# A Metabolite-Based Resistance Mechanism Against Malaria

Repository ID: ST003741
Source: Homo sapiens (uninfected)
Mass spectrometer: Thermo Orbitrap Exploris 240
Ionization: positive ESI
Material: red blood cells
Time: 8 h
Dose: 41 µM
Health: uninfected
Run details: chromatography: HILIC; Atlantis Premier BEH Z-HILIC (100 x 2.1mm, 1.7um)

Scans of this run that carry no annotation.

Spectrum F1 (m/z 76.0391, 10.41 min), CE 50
strong (>30%): 76.0395 76.0941 75.8529

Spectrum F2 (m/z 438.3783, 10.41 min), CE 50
strong (>30%): 89.0594 122.6911 79.5717 76.7755 50.6105

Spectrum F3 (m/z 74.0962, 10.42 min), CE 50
strong (>30%): 74.0964
medium (5-30%): 46.0651

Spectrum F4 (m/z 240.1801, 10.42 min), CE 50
strong (>30%): 190.4604 82.9829 74.0863

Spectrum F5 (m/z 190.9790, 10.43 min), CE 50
strong (>30%): 105.9628 55.8380 185.3944

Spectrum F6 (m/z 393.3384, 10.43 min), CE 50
strong (>30%): 322.2534 98.2518 82.0758 80.8111 102.5389 193.7058 127.5531 68.6607 184.8291

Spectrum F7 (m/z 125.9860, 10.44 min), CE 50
strong (>30%): 108.0444
medium (5-30%): 80.0496 84.9598

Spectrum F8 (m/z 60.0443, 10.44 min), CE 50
strong (>30%): 60.0443 43.0178
weak (<5%): 42.0337 48.0154

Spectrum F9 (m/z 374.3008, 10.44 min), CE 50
strong (>30%): 53.7057 218.2754 88.2655 67.1687 94.3985 82.7470

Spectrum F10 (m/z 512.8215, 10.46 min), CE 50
strong (>30%): 119.8540 415.8459 100.7656 226.5710

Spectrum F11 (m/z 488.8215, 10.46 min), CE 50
strong (>30%): 56.4944 209.8369 75.8888 56.6715 145.0831 76.2143 75.6663 59.8152

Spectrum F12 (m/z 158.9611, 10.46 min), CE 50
strong (>30%): 72.0811 78.5983 41.3595 156.3728 40.5180 65.2572 43.8709

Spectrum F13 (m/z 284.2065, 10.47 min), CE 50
strong (>30%): 261.1754 103.9485

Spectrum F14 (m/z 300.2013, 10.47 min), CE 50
strong (>30%): 106.6245 126.1265

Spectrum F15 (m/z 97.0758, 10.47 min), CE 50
strong (>30%): 97.0760

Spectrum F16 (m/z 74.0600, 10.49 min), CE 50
strong (>30%): 46.0651
medium (5-30%): 74.0601

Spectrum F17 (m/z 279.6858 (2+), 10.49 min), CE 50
strong (>30%): 279.6882 157.2675 325.5807 109.3288 63.7722 141.9977

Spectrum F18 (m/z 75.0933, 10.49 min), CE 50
strong (>30%): 47.0684 46.0650
medium (5-30%): 43.4184 67.3425 53.3394 53.8119 46.7870

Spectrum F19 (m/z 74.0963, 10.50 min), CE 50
strong (>30%): 74.0964
medium (5-30%): 46.0651

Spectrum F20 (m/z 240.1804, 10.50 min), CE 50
strong (>30%): 156.0751 94.2761 120.5042 90.3015 50.4633 141.5158

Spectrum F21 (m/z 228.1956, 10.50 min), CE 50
strong (>30%): 83.6894

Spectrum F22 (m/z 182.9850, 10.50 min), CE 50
strong (>30%): 69.5771 93.8803 57.9334 120.4228 45.2823 62.7908 45.9674 96.6286 41.8562

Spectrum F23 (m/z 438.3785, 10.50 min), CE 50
strong (>30%): 89.0600 256.6469 229.7309 111.8256 337.7667 285.5762

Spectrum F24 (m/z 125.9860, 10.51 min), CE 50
strong (>30%): 108.0446 80.0498
medium (5-30%): 118.1589 85.0129

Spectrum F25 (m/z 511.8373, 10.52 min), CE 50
strong (>30%): 509.0372 202.4196 295.2126 71.0486

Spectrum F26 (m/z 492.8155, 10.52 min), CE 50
strong (>30%): 211.5487 71.9029 228.4206

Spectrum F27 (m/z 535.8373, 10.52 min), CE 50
strong (>30%): 82.1643 352.6161 438.8988 297.6532 311.9817 59.5579 189.5129

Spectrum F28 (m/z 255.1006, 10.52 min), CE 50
strong (>30%): 157.1343 207.0801 255.1026 160.1135

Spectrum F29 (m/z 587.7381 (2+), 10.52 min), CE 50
strong (>30%): 826.7814 445.5868 935.3621 229.9102

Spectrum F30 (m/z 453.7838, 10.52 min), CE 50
strong (>30%): 79.0723 233.2769 239.8892 59.9232 114.9215 213.1644
